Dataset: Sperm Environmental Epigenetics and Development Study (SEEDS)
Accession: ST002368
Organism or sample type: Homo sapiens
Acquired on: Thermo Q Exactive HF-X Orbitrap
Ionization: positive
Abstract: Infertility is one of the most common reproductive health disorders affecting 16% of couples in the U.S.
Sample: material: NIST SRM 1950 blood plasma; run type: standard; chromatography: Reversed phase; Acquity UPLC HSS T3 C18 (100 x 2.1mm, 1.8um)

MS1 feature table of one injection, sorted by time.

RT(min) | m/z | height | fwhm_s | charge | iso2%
0.80 | 127.1119 | 1.6e5 | 16 | - | -
0.83 | 103.0391 | 4.8e6 | 7 | - | -
0.83 | 130.9815 | 1.1e6 | 23 | - | -
0.83 | 97.0397 | 6.5e5 | 480 | - | -
0.83 | 231.0475 | 5.2e5 | 7 | - | -
0.83 | 172.9429 | 3.6e5 | 9 | - | -
0.83 | 101.0347 | 1.7e5 | 16 | - | -
0.85 | 120.9809 | 1.1e7 | 6 | - | -
0.85 | 136.9533 | 1.0e7 | 11 | 1 | -
0.85 | 192.0326 | 9.8e6 | 16 | - | -
0.85 | 185.0422 | 5.5e6 | 6 | - | -
0.85 | 143.0317 | 3.5e6 | 7 | - | -
0.85 | 146.0271 | 2.4e6 | 13 | - | -
0.85 | 188.1282 | 2.0e6 | 9 | - | -
0.85 | 205.0021 | 9.2e5 | 10 | - | -
0.85 | 249.1081 | 8.6e5 | 9 | - | -
0.85 | 220.9744 | 7.5e5 | 10 | - | -
0.85 | 111.0554 | 7.5e5 | 560 | - | -
0.85 | 278.1233 | 4.6e5 | 10 | - | -
0.85 | 125.0027 | 2.6e5 | 15 | - | -
0.85 | 123.0139 | 1.5e5 | 13 | - | -
0.88 | 118.9427 | 7.1e6 | 21 | 1 | 4
0.88 | 132.9873 | 3.0e6 | 6 | - | -
0.88 | 147.9572 | 3.7e5 | 17 | - | -
0.88 | 135.9565 | 2.3e5 | 16 | - | -
0.90 | 72.0807 | 1.1e7 | 6 | - | -
0.90 | 119.0892 | 4.3e6 | 6 | - | -
0.90 | 146.1176 | 2.0e6 | 6 | - | -
0.90 | 143.1180 | 1.2e6 | 4 | - | -
0.90 | 170.0424 | 9.9e5 | 6 | - | -
0.90 | 146.0449 | 6.2e5 | 9 | - | -
0.90 | 134.9579 | 6.0e5 | 19 | - | -
0.90 | 174.0874 | 4.5e5 | 5 | - | -
0.90 | 160.9645 | 3.4e5 | 17 | - | -
0.90 | 158.9768 | 3.4e5 | 13 | - | -
0.90 | 112.0870 | 1.7e5 | 13 | - | -
0.93 | 135.9455 | 1.1e6 | 23 | - | -
0.93 | 214.0144 | 4.8e5 | 9 | - | -
0.93 | 106.9631 | 3.9e5 | 16 | - | -
0.93 | 139.0388 | 3.6e5 | 17 | - | -
0.93 | 163.9403 | 3.5e5 | 15 | - | -
0.93 | 141.0547 | 2.8e5 | 12 | - | -
0.93 | 152.9975 | 2.1e5 | 15 | - | -
0.93 | 72.0437 | 2.0e5 | 10 | - | -
0.93 | 150.9645 | 1.8e5 | 15 | - | -
0.95 | 73.0841 | 9.1e6 | 4 | - | -
0.95 | 203.0348 | 2.8e6 | 6 | - | -
0.95 | 216.0978 | 2.2e6 | 7 | - | -
0.95 | 261.0943 | 1.1e6 | 6 | - | -
0.95 | 213.9227 | 5.2e5 | 16 | - | -
0.95 | 125.0231 | 2.5e5 | 15 | - | -
0.95 | 79.0543 | 2.2e5 | 13 | - | -
0.95 | 125.0599 | 2.1e5 | 16 | - | -
0.95 | 153.0544 | 2.0e5 | 10 | - | -
0.95 | 192.0081 | 1.9e5 | 15 | - | -
0.95 | 157.0973 | 1.5e5 | 13 | - | -
0.98 | 189.0734 | 2.6e6 | 6 | - | -
0.98 | 208.0944 | 4.1e5 | 6 | - | -
0.98 | 195.9666 | 2.4e5 | 15 | - | -
0.98 | 199.1806 | 2.3e5 | 26 | - | -
0.98 | 134.9870 | 1.7e5 | 15 | - | -
1.00 | 140.0319 | 8.5e6 | 6 | - | -
1.00 | 156.0769 | 6.4e6 | 4 | - | -
1.00 | 118.0501 | 6.0e6 | 9 | - | -
1.00 | 203.1392 | 5.5e6 | 4 | - | -
1.00 | 76.0393 | 2.0e6 | 6 | - | -
1.00 | 100.0394 | 8.6e5 | 106 | - | -
1.00 | 105.0032 | 7.8e5 | 23 | - | -
1.00 | 98.0965 | 7.7e5 | 4 | - | -
1.00 | 138.9915 | 5.9e5 | 19 | - | -
1.00 | 154.9649 | 5.2e5 | 17 | - | -
1.00 | 171.0628 | 4.9e5 | 9 | - | -
1.00 | 167.0132 | 4.0e5 | 16 | - | -
1.00 | 245.9489 | 3.2e5 | 15 | - | -
1.00 | 216.9794 | 2.6e5 | 22 | - | -
1.00 | 89.9625 | 2.4e5 | 19 | - | -
1.00 | 192.9724 | 2.4e5 | 178 | - | -
1.00 | 211.1442 | 1.9e5 | 22 | - | -
1.00 | 173.9924 | 1.7e5 | 15 | - | -
1.00 | 93.0128 | 1.7e5 | 15 | - | -
1.00 | 137.0961 | 1.5e5 | 12 | - | -
1.02 | 84.9597 | 9.5e6 | 19 | - | -
1.02 | 149.9611 | 8.7e6 | 17 | 1 | -
1.02 | 116.9860 | 7.7e6 | 19 | 1 | -
1.02 | 164.9846 | 6.7e6 | 17 | 1 | 4
1.02 | 115.0503 | 5.8e6 | 6 | - | -
1.02 | 134.9965 | 5.6e6 | 19 | - | -
1.02 | 159.0133 | 5.3e6 | 19 | 1 | -
1.02 | 126.0529 | 4.7e6 | 6 | - | -
1.02 | 209.0555 | 3.5e6 | 7 | - | -
1.02 | 173.0289 | 3.2e6 | 17 | - | -
1.02 | 181.9873 | 3.2e6 | 17 | - | -
1.02 | 167.9716 | 3.0e6 | 17 | - | -
1.02 | 148.9759 | 2.7e6 | 20 | - | -
1.02 | 143.0317 | 2.6e6 | 7 | - | -
1.02 | 155.0451 | 2.5e6 | 6 | - | -
1.02 | 172.9925 | 2.3e6 | 19 | - | -
1.02 | 191.9721 | 2.2e6 | 290 | - | -
1.02 | 177.9562 | 2.1e6 | 21 | - | -
1.02 | 166.0863 | 1.7e6 | 6 | - | -
1.02 | 187.0081 | 1.7e6 | 17 | - | -
1.02 | 164.9482 | 1.7e6 | 21 | - | -
1.02 | 130.9653 | 1.6e6 | 20 | - | -
1.02 | 111.0234 | 1.6e6 | 19 | - | -
1.02 | 178.9638 | 1.5e6 | 19 | - | -
1.02 | 149.0027 | 1.4e6 | 19 | - | -
1.02 | 125.0391 | 1.3e6 | 17 | - | -
1.02 | 227.9383 | 1.3e6 | 16 | - | -
1.02 | 196.0030 | 1.2e6 | 21 | - | -
1.02 | 149.0123 | 1.1e6 | 7 | - | -
1.02 | 166.0840 | 1.0e6 | 6 | - | -
1.02 | 178.0863 | 9.2e5 | 7 | - | -
1.02 | 127.0347 | 8.7e5 | 19 | - | -
1.02 | 162.9915 | 8.7e5 | 19 | - | -
1.02 | 136.9897 | 7.9e5 | 15 | - | -
1.02 | 141.0139 | 5.6e5 | 31 | - | -
1.02 | 154.9819 | 4.7e5 | 16 | - | -
1.02 | 241.9539 | 4.6e5 | 10 | - | -
1.02 | 160.0131 | 3.9e5 | 16 | - | -
1.02 | 222.9748 | 3.9e5 | 16 | - | -
1.02 | 155.0816 | 3.6e5 | 30 | - | -
1.02 | 153.0072 | 3.0e5 | 16 | - | -
1.02 | 217.9540 | 2.6e5 | 15 | - | -
1.02 | 168.9804 | 2.3e5 | 15 | - | -
1.02 | 189.0007 | 2.2e5 | 15 | - | -
1.02 | 199.9435 | 2.1e5 | 13 | - | -
1.02 | 231.9333 | 1.9e5 | 13 | - | -
1.02 | 213.9591 | 1.8e5 | 15 | - | -
1.05 | 158.1177 | 8.4e6 | 6 | - | -
1.05 | 140.0683 | 7.1e6 | 13 | - | -
1.05 | 131.0897 | 5.6e6 | 8 | - | -
1.05 | 180.0996 | 4.6e6 | 4 | - | -
1.05 | 152.0684 | 2.6e6 | 8 | - | -
1.05 | 113.0346 | 2.6e6 | 70 | - | -
1.05 | 145.9667 | 2.3e5 | 47 | - | -
1.07 | 91.0390 | 9.9e6 | 21 | 1 | -
1.07 | 119.0181 | 5.1e6 | 7 | - | -
1.07 | 145.1337 | 2.1e6 | 6 | - | -
1.07 | 199.0214 | 1.7e6 | 6 | - | -
1.07 | 118.9791 | 1.2e6 | 14 | - | -
1.07 | 112.0394 | 1.2e6 | 7 | - | -
1.07 | 139.9768 | 9.5e5 | 139 | - | -
1.07 | 145.0609 | 7.9e5 | 8 | - | -
1.07 | 232.9743 | 3.9e5 | 6 | - | -
1.07 | 168.0080 | 2.6e5 | 19 | - | -
1.07 | 153.0659 | 2.0e5 | 23 | - | -
1.09 | 265.0229 | 7.3e6 | 6 | - | -
1.09 | 119.0179 | 5.3e6 | 4 | - | -
1.09 | 102.0550 | 5.0e6 | 6 | - | -
1.09 | 164.0682 | 3.7e6 | 6 | - | -
1.09 | 221.9821 | 3.4e6 | 7 | - | -
1.09 | 116.9635 | 3.4e6 | 6 | - | -
1.09 | 142.0864 | 3.2e6 | 6 | - | -
1.09 | 162.9689 | 3.0e6 | 6 | - | -
1.09 | 205.9874 | 2.9e6 | 7 | - | -
1.09 | 208.9743 | 2.9e6 | 6 | - | -
1.09 | 144.9584 | 2.6e6 | 6 | - | -
1.09 | 188.9685 | 2.6e6 | 6 | - | -
1.09 | 280.9953 | 2.5e6 | 6 | - | -
1.09 | 207.0176 | 2.5e6 | 7 | - | -
1.09 | 236.9904 | 2.4e6 | 6 | - | -
1.09 | 222.9900 | 2.0e6 | 6 | - | -
1.09 | 167.0296 | 1.9e6 | 6 | - | -
1.09 | 192.9643 | 1.9e6 | 6 | - | -
1.09 | 199.0081 | 1.8e6 | 7 | - | -
1.09 | 193.9873 | 1.5e6 | 6 | - | -
1.09 | 175.9768 | 1.3e6 | 7 | - | -
1.09 | 177.9924 | 1.1e6 | 7 | - | -
1.09 | 148.9897 | 1.1e6 | 6 | - | -
1.09 | 189.9560 | 1.1e6 | 7 | - | -
1.09 | 161.9610 | 1.0e6 | 7 | - | -
1.09 | 148.0390 | 9.0e5 | 10 | - | -
1.09 | 217.9877 | 8.4e5 | 6 | - | -
1.09 | 217.0188 | 8.1e5 | 8 | - | -
1.09 | 231.9671 | 6.8e5 | 4 | - | -
1.09 | 178.9844 | 6.0e5 | 10 | - | -
1.09 | 220.9970 | 5.8e5 | 6 | - | -
1.09 | 121.9662 | 5.8e5 | 164 | - | -
1.09 | 150.0531 | 5.7e5 | 6 | - | -
1.09 | 208.0029 | 5.5e5 | 7 | - | -
1.09 | 151.0186 | 5.2e5 | 7 | - | -
1.09 | 142.9387 | 4.7e5 | 9 | - | -
1.09 | 160.0969 | 2.7e5 | 13 | - | -
1.09 | 88.9910 | 2.3e5 | 6 | - | -
1.11 | 207.9665 | 2.9e6 | 7 | - | -
1.11 | 173.0785 | 1.5e6 | 5 | - | -
1.11 | 138.0527 | 9.0e5 | 8 | - | -
1.11 | 255.0191 | 2.6e5 | 7 | - | -
1.14 | 229.1547 | 4.2e6 | 36 | 1 | -
1.14 | 131.0341 | 9.7e5 | 12 | - | -
1.14 | 221.0645 | 9.2e5 | 7 | - | -
1.14 | 134.0714 | 2.1e5 | 47 | - | -
1.14 | 91.0948 | 1.7e5 | 37 | - | -
1.16 | 280.1390 | 4.5e6 | 7 | - | -
1.16 | 262.1285 | 3.6e6 | 6 | - | -
1.16 | 299.0791 | 1.0e6 | 143 | - | -
1.16 | 199.0827 | 1.0e6 | 7 | - | -
1.16 | 181.0722 | 9.9e5 | 7 | - | -
1.16 | 126.0550 | 9.6e5 | 13 | - | -
1.16 | 171.0261 | 8.5e5 | 7 | - | -
